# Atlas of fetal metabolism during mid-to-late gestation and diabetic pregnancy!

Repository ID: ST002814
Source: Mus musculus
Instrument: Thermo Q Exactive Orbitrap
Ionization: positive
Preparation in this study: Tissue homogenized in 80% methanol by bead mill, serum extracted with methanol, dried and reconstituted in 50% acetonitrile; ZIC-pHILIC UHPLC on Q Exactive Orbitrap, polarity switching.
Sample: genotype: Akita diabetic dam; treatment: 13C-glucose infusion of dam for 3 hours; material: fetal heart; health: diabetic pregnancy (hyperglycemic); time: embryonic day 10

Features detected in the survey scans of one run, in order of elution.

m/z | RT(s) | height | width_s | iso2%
230.0447 | 466 | 2.7e4 | 28 | -
741.0878 | 466 | 2.6e4 | 16 | -
316.1618 | 466 | 2.5e4 | 32 | -
325.1129 | 466 | 1.6e4 | 13 | -
360.1501 | 469 | 2.9e5 | 25 | -
473.1199 | 469 | 2.2e5 | 19 | -
361.1830 | 469 | 1.4e5 | 22 | -
157.0741 | 469 | 1.2e5 | 53 | -
167.0341 | 469 | 1.0e5 | 19 | -
156.0977 | 469 | 8.9e4 | 28 | -
507.0537 | 469 | 5.8e4 | 19 | -
146.1655 | 469 | 5.7e4 | 94 | -
550.1609 | 469 | 5.1e4 | 19 | -
272.1717 | 469 | 4.4e4 | 25 | -
87.0559 | 469 | 4.1e4 | 28 | -
452.1432 | 469 | 4.0e4 | 19 | -
212.0547 | 469 | 3.9e4 | 38 | -
188.0046 | 469 | 3.6e4 | 34 | -
231.1341 | 469 | 3.3e4 | 22 | -
112.0509 | 469 | 2.7e4 | 28 | -
212.1387 | 469 | 2.7e4 | 25 | -
82.0526 | 469 | 2.0e4 | 22 | -
265.1142 | 469 | 1.9e4 | 13 | -
169.0584 | 472 | 1.4e5 | 22 | -
220.0817 | 472 | 1.2e5 | 22 | -
382.0382 | 472 | 7.5e4 | 22 | -
352.1015 | 472 | 6.8e4 | 22 | -
171.0170 | 472 | 4.6e4 | 16 | -
266.1235 | 472 | 4.5e4 | 22 | -
344.1486 | 472 | 4.4e4 | 22 | -
204.1343 | 472 | 4.1e4 | 16 | -
134.0578 | 472 | 2.6e4 | 22 | -
117.0662 | 472 | 2.1e4 | 32 | -
155.0428 | 475 | 2.7e5 | 16 | -
219.0977 | 475 | 1.2e5 | 19 | -
233.0769 | 475 | 9.2e4 | 22 | -
144.9824 | 475 | 8.9e4 | 227 | -
156.0546 | 475 | 8.9e4 | 16 | -
301.1428 | 475 | 8.4e4 | 16 | -
201.0543 | 475 | 7.9e4 | 13 | -
151.0698 | 475 | 7.3e4 | 12 | -
86.0607 | 475 | 7.2e4 | 22 | -
231.0647 | 475 | 7.0e4 | 13 | -
156.1295 | 475 | 6.6e4 | 34 | -
265.0238 | 475 | 6.2e4 | 19 | -
87.0447 | 475 | 5.2e4 | 19 | -
245.1132 | 475 | 4.1e4 | 28 | -
183.1495 | 475 | 2.5e4 | 16 | -
190.0711 | 478 | 2.8e5 | 18 | -
315.1585 | 478 | 1.9e5 | 22 | -
273.0752 | 478 | 1.3e5 | 12 | -
330.0730 | 478 | 1.1e5 | 16 | -
98.9830 | 478 | 3.8e4 | 22 | -
152.0723 | 478 | 3.4e4 | 22 | -
295.1136 | 478 | 3.1e4 | 19 | -
172.0608 | 478 | 1.7e4 | 13 | -
288.0749 | 482 | 2.1e5 | 22 | -
331.0696 | 482 | 2.0e5 | 15 | -
170.0424 | 482 | 1.5e5 | 34 | -
309.0874 | 482 | 1.4e5 | 18 | -
309.1295 | 482 | 1.2e5 | 22 | -
238.0452 | 482 | 8.2e4 | 15 | -
203.1143 | 482 | 7.7e4 | 15 | -
471.1412 | 482 | 6.2e4 | 18 | -
156.0989 | 482 | 6.1e4 | 47 | -
156.0569 | 482 | 4.9e4 | 75 | -
148.0134 | 485 | 2.5e5 | 15 | 11
359.1483 | 485 | 2.3e5 | 31 | -
148.0392 | 485 | 1.7e5 | 25 | -
491.1573 | 485 | 1.0e5 | 18 | -
263.0545 | 485 | 9.5e4 | 37 | -
88.1127 | 485 | 9.5e4 | 22 | -
421.1116 | 485 | 9.4e4 | 18 | -
152.0491 | 485 | 6.8e4 | 15 | -
202.0709 | 485 | 5.8e4 | 22 | -
175.1082 | 485 | 5.3e4 | 25 | -
91.2876 | 485 | 4.9e4 | 12 | -
264.0546 | 485 | 3.9e4 | 34 | -
184.0004 | 485 | 3.6e4 | 18 | -
102.0555 | 487 | 2.5e5 | 28 | -
339.1428 | 487 | 2.5e5 | 22 | -
124.9997 | 487 | 2.0e5 | 22 | -
98.9840 | 487 | 1.8e5 | 15 | -
351.1102 | 487 | 1.6e5 | 18 | -
149.0579 | 487 | 1.4e5 | 28 | -
246.0797 | 487 | 5.8e4 | 34 | -
331.1262 | 487 | 5.3e4 | 22 | -
799.2417 | 487 | 4.9e4 | 25 | -
156.0419 | 487 | 4.8e4 | 28 | -
294.5797 | 487 | 4.3e4 | 15 | -
402.1546 | 487 | 3.9e4 | 28 | -
205.0864 | 487 | 3.7e4 | 31 | -
514.1360 | 487 | 3.6e4 | 18 | -
298.0903 | 487 | 3.6e4 | 12 | -
164.0918 | 487 | 3.2e4 | 28 | -
356.0328 | 487 | 3.2e4 | 18 | -
166.1076 | 487 | 3.0e4 | 88 | -
104.1062 | 487 | 3.0e4 | 12 | -
99.0559 | 487 | 2.4e4 | 12 | -
311.5991 | 487 | 2.3e4 | 22 | -
148.0413 | 490 | 2.8e5 | 18 | -
184.0914 | 490 | 2.7e5 | 18 | -
184.1100 | 490 | 2.6e5 | 18 | -
297.5885 | 490 | 2.2e5 | 18 | -
582.2118 | 490 | 2.1e5 | 12 | -
148.0667 | 490 | 2.0e5 | 25 | -
148.1081 | 490 | 1.6e5 | 22 | -
318.0479 | 490 | 1.4e5 | 18 | -
84.0451 | 490 | 1.4e5 | 16 | -
367.1154 | 490 | 1.3e5 | 15 | -
550.2062 | 490 | 9.5e4 | 12 | -
86.0963 | 490 | 7.8e4 | 12 | -
417.1430 | 490 | 7.7e4 | 25 | -
378.1239 | 490 | 7.6e4 | 12 | -
339.1081 | 490 | 7.2e4 | 15 | -
148.0685 | 490 | 7.0e4 | 22 | -
501.1138 | 490 | 6.6e4 | 12 | -
148.0491 | 490 | 6.2e4 | 13 | -
473.1383 | 490 | 6.1e4 | 22 | -
307.5753 | 490 | 5.9e4 | 18 | -
161.1285 | 490 | 5.4e4 | 34 | -
368.1066 | 490 | 5.3e4 | 12 | -
336.5770 | 490 | 4.9e4 | 22 | -
91.7840 | 490 | 4.9e4 | 15 | -
449.0881 | 490 | 4.7e4 | 18 | -
113.0002 | 490 | 4.0e4 | 18 | -
80.9735 | 490 | 3.9e4 | 25 | -
386.1127 | 490 | 3.5e4 | 12 | -
154.0444 | 490 | 3.4e4 | 83 | -
172.0489 | 490 | 2.7e4 | 28 | -
431.0864 | 490 | 2.6e4 | 22 | -
366.0244 | 490 | 2.3e4 | 28 | -
71.0721 | 490 | 1.9e4 | 22 | -
118.0615 | 494 | 2.5e5 | 25 | -
359.1688 | 494 | 1.5e5 | 18 | -
148.0656 | 494 | 1.5e5 | 28 | -
148.0114 | 494 | 1.3e5 | 18 | -
610.2323 | 494 | 4.4e4 | 13 | -
325.1199 | 494 | 4.4e4 | 18 | -
71.0730 | 494 | 3.8e4 | 22 | -
300.0066 | 494 | 3.1e4 | 25 | -
375.0903 | 494 | 3.0e4 | 25 | -
171.0456 | 494 | 2.1e4 | 25 | -
184.0944 | 497 | 1.6e5 | 18 | -
381.1034 | 497 | 9.7e4 | 19 | -
336.1403 | 497 | 9.5e4 | 19 | -
148.0434 | 497 | 9.2e4 | 28 | -
263.0497 | 497 | 8.2e4 | 37 | -
148.1098 | 497 | 7.9e4 | 18 | -
284.0328 | 497 | 7.8e4 | 31 | -
186.1606 | 497 | 6.1e4 | 22 | -
198.0848 | 497 | 6.0e4 | 22 | -
146.9805 | 497 | 4.5e4 | 222 | -
246.1564 | 497 | 4.4e4 | 31 | -
148.0479 | 497 | 4.1e4 | 22 | -
218.1498 | 497 | 2.9e4 | 16 | -
84.0815 | 497 | 2.5e4 | 22 | -
159.0765 | 500 | 2.7e5 | 25 | -
158.0449 | 500 | 1.5e5 | 19 | -
264.0477 | 500 | 9.2e4 | 34 | -
285.1193 | 500 | 9.0e4 | 25 | -
548.1719 | 500 | 6.8e4 | 25 | -
361.1540 | 500 | 4.9e4 | 65 | -
162.0531 | 500 | 2.9e4 | 13 | -
116.0347 | 503 | 1.4e5 | 22 | -
339.0930 | 503 | 1.4e5 | 16 | -
250.0512 | 503 | 1.2e5 | 22 | -
156.0262 | 503 | 1.2e5 | 13 | -
373.1640 | 503 | 1.2e5 | 19 | -
490.1770 | 503 | 1.2e5 | 22 | -
340.0282 | 503 | 1.1e5 | 28 | -
428.1791 | 503 | 8.6e4 | 16 | -
198.0372 | 503 | 8.2e4 | 19 | -
358.1221 | 503 | 6.2e4 | 19 | -
200.0320 | 503 | 5.7e4 | 13 | -
271.1039 | 503 | 5.4e4 | 19 | -
172.1166 | 503 | 4.8e4 | 16 | -
361.0746 | 503 | 4.2e4 | 16 | -
134.0261 | 503 | 3.4e4 | 16 | -
135.0422 | 503 | 2.5e4 | 16 | -
235.0806 | 503 | 2.2e4 | 41 | -
156.1021 | 503 | 2.2e4 | 48 | -
329.0051 | 503 | 2.0e4 | 178 | -
98.0606 | 503 | 1.9e4 | 13 | -
134.0234 | 503 | 1.7e4 | 16 | -
168.0294 | 506 | 1.8e5 | 64 | -
88.0400 | 506 | 1.2e5 | 25 | -
238.0924 | 506 | 8.5e4 | 31 | -
504.1925 | 506 | 6.4e4 | 19 | -
302.0637 | 506 | 5.1e4 | 19 | -
576.1932 | 506 | 4.6e4 | 19 | -
378.0692 | 506 | 4.2e4 | 13 | -
288.0375 | 506 | 4.1e4 | 16 | -
156.1291 | 506 | 3.8e4 | 28 | -
162.1312 | 506 | 3.1e4 | 19 | -
74.0240 | 506 | 2.4e4 | 22 | -
212.0232 | 506 | 2.3e4 | 25 | -
335.0638 | 506 | 2.0e4 | 16 | -
212.1118 | 506 | 1.9e4 | 96 | -
157.0973 | 506 | 1.9e4 | 100 | -
